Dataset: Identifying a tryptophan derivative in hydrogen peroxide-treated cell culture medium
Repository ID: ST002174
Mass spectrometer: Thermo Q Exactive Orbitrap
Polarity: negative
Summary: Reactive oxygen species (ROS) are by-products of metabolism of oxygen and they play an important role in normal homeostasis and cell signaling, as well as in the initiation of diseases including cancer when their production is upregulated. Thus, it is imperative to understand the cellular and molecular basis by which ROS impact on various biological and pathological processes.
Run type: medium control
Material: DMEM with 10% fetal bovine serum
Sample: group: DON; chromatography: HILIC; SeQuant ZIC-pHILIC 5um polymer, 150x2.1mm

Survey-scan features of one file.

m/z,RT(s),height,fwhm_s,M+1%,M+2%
282.1090,441,5.7e4,12,-,-
137.0750,441,4.8e4,10,-,-
160.0620,442,6.8e4,14,-,-
161.0461,442,6.2e4,13,-,-
201.0776,442,4.4e4,14,-,-
205.0725,442,3.9e4,19,-,-
106.0206,442,3.1e4,10,-,-
247.0021,442,2.5e4,14,-,-
107.0555,442,2.4e4,6,-,-
136.1001,443,1.9e5,15,-,-
157.0511,443,1.7e5,13,-,-
380.9756,443,7.5e4,10,-,-
303.9969,443,6.5e4,12,-,-
302.0007,443,6.2e4,13,-,-
84.0192,443,5.7e4,6,-,-
184.9891,443,3.9e4,20,-,-
304.0909,443,2.6e4,13,-,-
259.0719,445,1.3e5,8,-,-
213.0142,445,5.1e4,13,-,-
130.1672,445,4.1e4,17,-,-
258.0749,445,2.7e4,9,-,-
324.9797,445,2.2e4,14,-,-
316.1104,446,1.2e5,25,-,-
196.0607,446,1.2e5,25,-,-
310.0967,446,1.2e5,24,-,-
191.0061,446,9.4e4,15,-,-
132.0866,446,6.0e4,17,-,-
280.0569,446,5.6e4,10,-,-
150.0162,446,4.6e4,17,-,-
199.0731,446,4.2e4,10,-,-
166.9873,446,2.3e4,17,-,-
303.0358,447,4.8e4,10,-,-
340.1205,447,4.6e4,12,-,-
155.0353,447,2.7e4,17,-,-
235.0721,448,1.1e5,20,-,-
103.0138,448,6.2e4,14,-,-
366.0316,451,2.3e4,7,-,-
135.0302,452,1.0e5,21,-,-
235.9916,452,4.3e4,9,-,-
330.0694,454,6.9e4,18,-,-
298.9876,454,4.1e4,9,-,-
169.0114,454,3.0e4,22,-,-
383.9658,454,2.4e4,8,-,-
276.9931,455,4.4e4,12,-,-
192.0273,456,1.2e5,16,-,-
226.0578,456,2.6e4,26,-,-
119.0339,457,7.0e4,28,-,-
93.0084,457,3.1e4,35,-,-
338.9312,457,2.7e4,20,-,-
123.9878,460,1.0e5,20,-,-
162.9390,460,5.1e4,18,-,-
146.9971,460,3.7e4,23,-,-
152.9183,460,2.8e4,19,-,-
316.9212,461,9.1e4,17,-,-
150.9200,461,6.0e4,19,-,-
148.9692,461,4.5e4,23,-,-
379.1065,461,3.4e4,23,-,-
137.0235,461,3.3e4,31,-,-
358.0542,461,2.5e4,19,-,-
236.0786,461,2.4e4,15,-,-
238.0580,461,2.3e4,22,-,-
130.0595,462,2.4e5,9,6,-
157.0510,462,1.5e5,32,-,-
94.9629,462,6.1e4,12,-,-
373.0928,462,3.7e4,24,-,-
253.8887,462,2.4e4,12,-,-
231.9432,464,1.9e5,18,-,-
124.9830,464,8.6e4,17,-,-
249.8930,464,6.2e4,15,-,-
417.9052,464,4.6e4,20,-,-
251.8900,464,4.4e4,12,-,-
188.0688,464,3.8e4,21,-,-
147.9620,464,2.8e4,18,-,-
159.8859,464,2.5e4,15,-,-
130.0586,465,2.0e5,17,7,-
273.0763,465,1.0e5,22,-,-
137.0739,465,4.9e4,13,-,-
161.0461,465,4.1e4,8,-,-
339.9275,466,1.2e5,20,16,-
132.0905,466,9.0e4,17,-,-
222.0629,466,5.3e4,15,-,-
401.8991,466,3.6e4,17,-,-
240.0735,466,2.6e4,26,-,-
130.1133,467,2.3e5,5,7,-
296.0736,469,7.1e4,17,-,-
337.0445,469,5.0e4,25,-,-
136.1064,469,3.8e4,17,-,-
200.9857,469,3.0e4,16,-,-
266.0631,469,2.5e4,12,-,-
341.1203,470,1.8e5,16,13,-
188.0772,470,5.3e4,19,-,-
101.9798,470,5.3e4,26,-,-
284.1384,470,4.6e4,28,-,-
347.1344,470,3.2e4,16,-,-
207.0253,470,3.1e4,13,-,-
186.9577,470,2.5e4,9,-,-
357.9381,470,2.4e4,23,-,-
130.1126,471,1.9e5,12,-,-
116.0706,471,6.1e4,35,-,-
161.0461,471,4.7e4,16,-,-
209.0410,471,2.9e4,11,-,-
170.0790,471,2.6e4,11,-,-
91.0389,473,6.0e4,21,-,-
203.0668,473,5.8e4,27,-,-
173.0826,473,5.0e4,13,-,-
229.0074,473,2.6e4,17,-,-
313.9311,474,2.4e5,42,14,10
236.9529,474,7.0e4,44,24,-
237.9501,474,5.0e4,42,-,-
106.0206,474,4.7e4,28,-,-
288.0604,476,2.4e4,12,-,-
365.1357,476,2.2e4,22,-,-
239.0349,477,5.3e4,9,-,-
233.0211,477,5.0e4,9,-,-
149.0398,480,5.2e4,18,-,-
154.0911,480,3.9e4,10,-,-
148.0753,480,3.5e4,12,-,-
134.8637,480,3.0e4,14,-,-
203.1341,480,2.7e4,10,-,-
299.0786,482,1.1e5,31,-,-
239.0592,482,8.9e4,22,-,-
194.0494,482,6.6e4,17,-,-
153.0596,482,5.6e4,14,-,-
132.8668,482,5.0e4,16,-,-
325.0907,482,4.4e4,14,-,-
155.0560,482,2.7e4,16,-,-
322.0090,483,2.2e5,11,-,-
153.0533,483,1.7e5,16,-,-
156.0524,483,1.7e5,14,-,-
176.0015,483,1.1e5,21,-,-
317.9954,483,9.4e4,11,-,-
147.0419,483,8.0e4,18,-,-
377.0483,483,7.1e4,12,-,-
139.0060,483,6.1e4,15,-,-
188.0356,483,5.3e4,17,-,-
331.1047,483,3.0e4,13,-,-
380.1298,483,2.9e4,14,-,-
374.1160,483,2.7e4,14,-,-
406.0002,483,2.5e4,11,-,-
206.0337,483,2.4e4,17,-,-
238.0396,483,2.3e4,17,-,-
328.0229,484,2.5e5,12,11,10
225.0642,484,2.5e5,18,12,-
94.9625,484,7.1e4,17,-,-
93.0448,484,6.3e4,18,-,-
187.0619,484,5.7e4,7,-,-
161.0460,484,5.7e4,5,-,-
116.0495,484,5.5e4,15,-,-
91.0389,484,5.3e4,7,-,-
116.0342,484,5.3e4,22,-,-
320.0112,484,5.1e4,14,-,-
429.1546,484,3.7e4,12,-,-
158.0813,484,3.3e4,28,-,-
407.1728,484,2.3e4,9,-,-
157.0511,486,1.4e5,16,-,-
173.0826,486,6.3e4,9,-,-
182.0563,486,3.6e4,22,-,-
199.0371,487,4.3e4,24,-,-
414.1709,487,2.4e4,14,-,-
127.0754,488,8.4e4,25,-,-
265.0571,488,5.0e4,19,-,-
260.1269,490,2.5e4,30,-,-
259.1299,491,4.9e4,31,-,-
283.0784,492,1.1e5,19,9,-
102.0186,492,5.7e4,25,-,-
124.9904,492,4.2e4,21,-,-
173.0826,492,3.9e4,5,-,-
215.0226,492,3.5e4,22,-,-
187.0969,493,1.2e5,12,8,-
103.0138,493,1.2e5,23,-,-
94.9960,493,6.9e4,12,-,-
131.0353,496,2.4e5,8,-,-
161.0461,496,5.1e4,17,-,-
187.0619,496,3.9e4,7,-,-
172.9156,497,2.6e4,38,-,-
185.0825,497,2.4e4,7,-,-
215.8372,499,1.7e5,14,-,-
94.9629,499,7.4e4,14,-,-
217.8355,499,6.7e4,15,-,-
300.8703,499,6.2e4,14,-,-
198.0072,499,5.0e4,20,-,-
316.7391,499,4.5e4,12,-,-
219.0771,499,2.5e4,28,-,-
172.9981,499,2.3e4,39,-,-
318.7375,499,2.3e4,11,-,-
174.9540,500,1.5e5,63,-,-
151.0252,502,9.7e4,19,-,-
188.9048,502,4.6e4,14,-,-
155.9460,502,3.8e4,61,-,-
224.8031,502,3.4e4,22,-,-
171.0403,502,3.0e4,31,-,-
187.0617,502,2.3e4,8,-,-
170.0563,503,1.1e5,15,-,-
344.0225,503,3.6e4,16,-,-
235.0721,503,3.4e4,31,-,-
242.0780,503,3.1e4,14,-,-
298.9136,503,2.4e4,67,-,-
173.9567,504,2.4e5,41,13,-
166.9565,507,5.1e4,59,-,-
184.0622,507,4.0e4,10,-,-
